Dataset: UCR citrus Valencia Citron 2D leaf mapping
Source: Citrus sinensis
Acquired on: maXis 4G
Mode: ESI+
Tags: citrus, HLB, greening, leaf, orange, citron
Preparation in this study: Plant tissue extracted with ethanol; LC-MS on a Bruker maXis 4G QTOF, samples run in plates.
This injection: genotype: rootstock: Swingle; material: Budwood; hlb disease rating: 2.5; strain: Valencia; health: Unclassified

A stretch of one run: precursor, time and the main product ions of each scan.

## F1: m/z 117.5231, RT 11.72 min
<peaks>
76.9342  100
94.9452  48
104.0145  25
114.9575  70
</peaks>

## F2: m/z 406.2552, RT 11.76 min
<peaks>
85.0247  12
87.0453  11
91.0421  13
97.0323  21
124.9993  10
140.9863  12
145.0531  35
157.0177  11
194.0004  11
205.0233  9
206.9635  10
207.0474  9
211.9904  9
245.2191  9
251.0509  10
254.9218  15
259.0482  14
272.1009  12
277.1532  17
293.0803  12
299.8219  9
322.8273  9
326.1530  11
363.3365  10
372.8063  12
376.8304  9
377.8115  11
384.2409  23
385.7387  27
386.2354  22
386.7253  12
387.2200  13
394.2332  16
394.7476  100
395.7472  24
406.2611  11
</peaks>

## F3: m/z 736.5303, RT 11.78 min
<peaks>
117.0645  6
123.0528  5
147.1122  5
148.9995  5
175.1169  8
176.0404  6
190.9027  7
215.0588  5
222.0764  5
239.2448  7
280.2610  5
290.8226  5
349.7196  6
351.2671  6
401.3030  5
489.9774  7
494.8911  5
512.3177  5
549.4798  6
551.5054  6
556.4843  9
560.4825  5
561.4971  5
565.3000  6
566.1241  5
602.5963  6
612.5143  7
615.5684  5
635.5961  6
665.9750  6
689.6100  6
693.4109  7
712.0246  5
733.0275  5
734.8377  8
736.5333  100
</peaks>

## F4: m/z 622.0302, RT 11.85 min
<peaks>
181.0638  10
182.9761  5
188.9003  7
190.9065  10
202.1156  8
210.2007  5
210.9205  8
222.8889  6
226.9281  7
247.9301  7
268.9290  7
284.8107  8
329.9602  7
331.9563  6
335.9515  9
351.9780  7
352.9326  6
358.9906  7
393.9739  11
404.7840  6
415.7455  8
421.7819  5
433.9784  5
434.9647  6
477.9267  6
477.9862  12
540.0010  11
554.6141  6
558.0158  12
558.5992  6
603.5978  6
618.4122  7
619.4707  6
619.7617  6
620.4451  7
622.0256  100
</peaks>

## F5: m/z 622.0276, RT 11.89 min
<peaks>
106.0379  7
121.0633  12
130.0397  6
138.9024  10
159.0660  8
166.0052  6
184.8926  12
200.0981  5
226.9498  6
227.8973  7
227.9831  6
245.9710  7
265.0243  8
274.9344  7
284.9172  7
289.9472  8
309.2168  7
327.9599  5
331.9624  7
337.9174  7
403.7762  7
409.1012  6
438.5230  7
464.7141  7
477.9944  5
503.8892  6
515.2509  6
540.0270  6
553.6010  6
558.0322  6
561.2838  6
588.5187  6
601.4715  5
619.3500  10
619.3923  11
622.0306  100
</peaks>

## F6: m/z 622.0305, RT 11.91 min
<peaks>
120.9944  8
162.9096  6
173.0089  8
208.9626  10
210.9160  8
224.9747  9
225.9296  6
245.7849  10
248.9084  10
248.9812  9
267.9469  8
274.9293  17
284.8204  13
285.0242  9
285.9637  15
288.9370  7
289.9513  7
292.8759  9
292.9285  8
302.9894  7
332.7795  9
333.9644  7
368.7831  8
386.9704  12
400.2891  7
413.9693  11
467.3680  10
531.6772  10
540.6072  7
554.5340  9
555.6211  7
558.5110  7
558.6641  7
583.9744  10
612.8932  11
622.0266  100
</peaks>

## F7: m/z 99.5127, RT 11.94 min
<peaks>
88.0040  41
97.0100  100
98.0082  17
</peaks>

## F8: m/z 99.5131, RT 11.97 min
<peaks>
87.8849  18
88.0056  24
97.0099  100
98.0070  18
</peaks>

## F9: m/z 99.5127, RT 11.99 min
<peaks>
78.9918  14
87.0063  15
93.9549  9
97.0107  100
97.0563  8
97.0803  6
98.0077  16
</peaks>

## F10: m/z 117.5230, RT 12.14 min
<peaks>
74.9386  81
76.9375  100
112.9550  100
</peaks>

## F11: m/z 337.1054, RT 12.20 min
<peaks>
123.1170  8
133.9740  7
169.9960  9
179.1836  7
183.0638  6
191.1111  12
212.8585  7
218.8761  5
223.9039  11
227.9921  7
258.0341  9
296.3339  5
318.8694  10
319.2463  9
326.9086  7
328.9250  8
333.0832  5
335.1614  8
335.3238  7
337.1081  100
</peaks>

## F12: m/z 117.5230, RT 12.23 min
<peaks>
76.9350  100
103.9541  45
115.9622  55
</peaks>

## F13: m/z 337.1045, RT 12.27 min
<peaks>
80.9164  6
98.0334  6
137.1323  9
195.8779  4
282.1420  10
303.3057  5
310.9408  7
319.1738  4
321.3211  14
326.9083  4
335.0450  4
337.1084  100
</peaks>

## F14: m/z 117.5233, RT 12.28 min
<peaks>
76.9346  35
77.9357  33
94.9435  100
104.9037  51
</peaks>

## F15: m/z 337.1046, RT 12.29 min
<peaks>
84.0813  11
115.9616  10
149.1344  6
167.1032  9
169.0187  9
171.1555  8
179.0359  7
180.9121  11
190.9045  7
221.2206  10
235.1687  10
275.8413  11
288.8792  19
290.9016  13
321.1009  8
337.1056  100
</peaks>

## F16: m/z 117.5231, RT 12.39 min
<peaks>
74.9369  20
76.9324  100
78.0307  16
94.9423  40
112.9540  27
115.9664  25
</peaks>

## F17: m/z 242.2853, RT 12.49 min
<peaks>
90.9704  8
133.9771  6
135.9879  7
170.0953  6
179.9810  8
182.8949  4
184.8873  6
186.1073  5
197.9952  11
201.9735  4
223.2103  9
225.1841  6
226.1802  8
231.9020  5
242.2823  100
</peaks>

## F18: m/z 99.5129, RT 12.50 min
<peaks>
74.9379  13
79.0005  7
88.0059  17
97.0111  100
98.0064  23
</peaks>

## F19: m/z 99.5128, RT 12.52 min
<peaks>
83.0843  33
87.9903  20
92.9465  32
93.9533  25
97.0103  100
98.0100  31
</peaks>

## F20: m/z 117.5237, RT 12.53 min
<peaks>
74.9371  59
76.9344  97
93.9585  100
94.9411  88
95.9452  59
98.9584  69
115.9608  88
</peaks>

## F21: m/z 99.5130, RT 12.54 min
<peaks>
74.9381  7
88.0046  25
96.9459  8
97.0093  100
</peaks>

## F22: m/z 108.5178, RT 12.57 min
<peaks>
98.0161  28
99.5142  72
108.5176  100
</peaks>

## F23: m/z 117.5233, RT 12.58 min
<peaks>
75.9402  61
76.9335  71
100.0379  100
101.0528  52
107.0192  39
112.9534  71
</peaks>

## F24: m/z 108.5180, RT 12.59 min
<peaks>
97.0096  100
98.0130  57
100.0059  31
</peaks>

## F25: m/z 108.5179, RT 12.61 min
<peaks>
88.0039  84
97.0086  75
107.0107  100
</peaks>

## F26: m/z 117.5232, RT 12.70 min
<peaks>
76.9315  100
94.9447  41
97.9495  53
104.9396  37
</peaks>

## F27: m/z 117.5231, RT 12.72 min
<peaks>
76.9204  81
76.9333  53
88.0042  100
91.0537  75
94.9403  91
99.0460  59
104.9408  66
</peaks>

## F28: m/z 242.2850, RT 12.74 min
<peaks>
80.9398  6
85.1025  6
114.9431  8
125.1235  6
151.9764  10
155.1792  10
158.0341  8
175.0670  8
184.0180  7
193.8824  6
201.0646  7
201.1168  9
220.8732  9
226.1724  8
233.8995  6
235.8838  6
242.2831  100
</peaks>

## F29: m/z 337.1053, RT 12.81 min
<peaks>
111.1173  5
121.1046  4
133.9770  4
163.0752  9
177.0677  5
179.1406  6
182.0457  4
184.1208  9
212.2021  3
216.1176  6
227.1277  5
257.1101  4
279.9201  4
293.2031  3
295.1149  6
308.9072  7
335.1466  3
335.2671  4
337.1051  100
</peaks>

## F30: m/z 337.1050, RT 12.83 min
<peaks>
81.0721  7
103.0767  7
134.1006  5
167.0454  7
167.1792  5
178.0532  6
250.8611  6
251.9959  6
277.0081  5
281.0252  4
281.1522  5
296.3233  7
307.0735  5
321.3145  6
327.9054  5
335.2364  8
337.1073  100
</peaks>

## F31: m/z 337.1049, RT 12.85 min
<peaks>
133.0933  3
166.0528  4
167.0755  5
184.8850  4
190.8730  2
204.8867  5
206.8716  6
212.2051  4
213.9486  9
223.1705  3
229.8817  3
249.0592  4
270.8763  4
275.1552  3
296.3307  8
309.0719  5
317.0977  3
319.2763  3
334.1265  2
335.1812  7
335.2674  12
337.1050  100
</peaks>

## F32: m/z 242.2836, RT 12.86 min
<peaks>
90.9752  7
116.9751  4
121.1000  4
159.0907  6
162.9042  4
174.9978  3
178.9595  7
184.8806  4
185.0802  6
186.0666  5
188.0756  4
194.8824  4
196.1139  5
196.9691  4
199.2013  6
199.2269  3
200.1184  6
201.1259  6
212.8743  5
217.0985  5
217.8996  6
223.1671  10
233.9012  5
239.8826  5
242.2866  100
</peaks>

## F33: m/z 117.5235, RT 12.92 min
<peaks>
94.9433  100
102.9431  55
112.9547  42
</peaks>

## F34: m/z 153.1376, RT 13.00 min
<peaks>
111.0620  6
113.0836  4
113.1446  7
115.9606  5
124.0878  5
135.0293  5
136.0851  11
153.1399  100
</peaks>

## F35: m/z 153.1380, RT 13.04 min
<peaks>
80.0532  15
110.0745  15
111.0673  5
123.0890  8
124.0842  8
126.0917  8
134.0768  5
135.9265  8
136.0947  7
153.1384  100
</peaks>

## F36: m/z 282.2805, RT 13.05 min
<peaks>
83.0861  10
84.0938  15
100.9130  5
116.9743  7
117.0591  8
174.8632  14
196.2057  8
210.8848  7
213.1026  14
215.8909  6
228.9024  8
233.9006  7
238.8824  8
240.2666  7
240.9003  8
240.9666  10
241.8971  11
242.2717  6
243.8877  21
251.9122  8
257.1670  8
258.8959  9
259.9041  12
261.0588  10
261.8995  22
269.9219  8
277.9130  9
279.9022  8
282.2816  100
</peaks>

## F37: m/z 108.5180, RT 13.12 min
<peaks>
81.0710  46
97.0104  70
106.9976  100
</peaks>

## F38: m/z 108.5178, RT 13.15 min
<peaks>
83.0694  67
95.0125  83
106.0113  100
</peaks>

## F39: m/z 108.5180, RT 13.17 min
<peaks>
88.0050  61
97.0122  100
</peaks>

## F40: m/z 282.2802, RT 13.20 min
<peaks>
81.0688  71
83.0854  50
97.0664  39
101.0475  39
111.1117  71
125.0963  61
126.9032  39
169.0722  55
173.0040  84
182.1026  45
192.8734  55
210.8894  37
218.8878  92
222.8646  63
233.8973  68
237.1452  53
239.2655  87
240.2728  61
241.2688  100
244.8282  47
247.2434  74
251.9206  76
253.9001  58
254.1419  61
261.8928  84
279.9044  68
280.2004  50
</peaks>
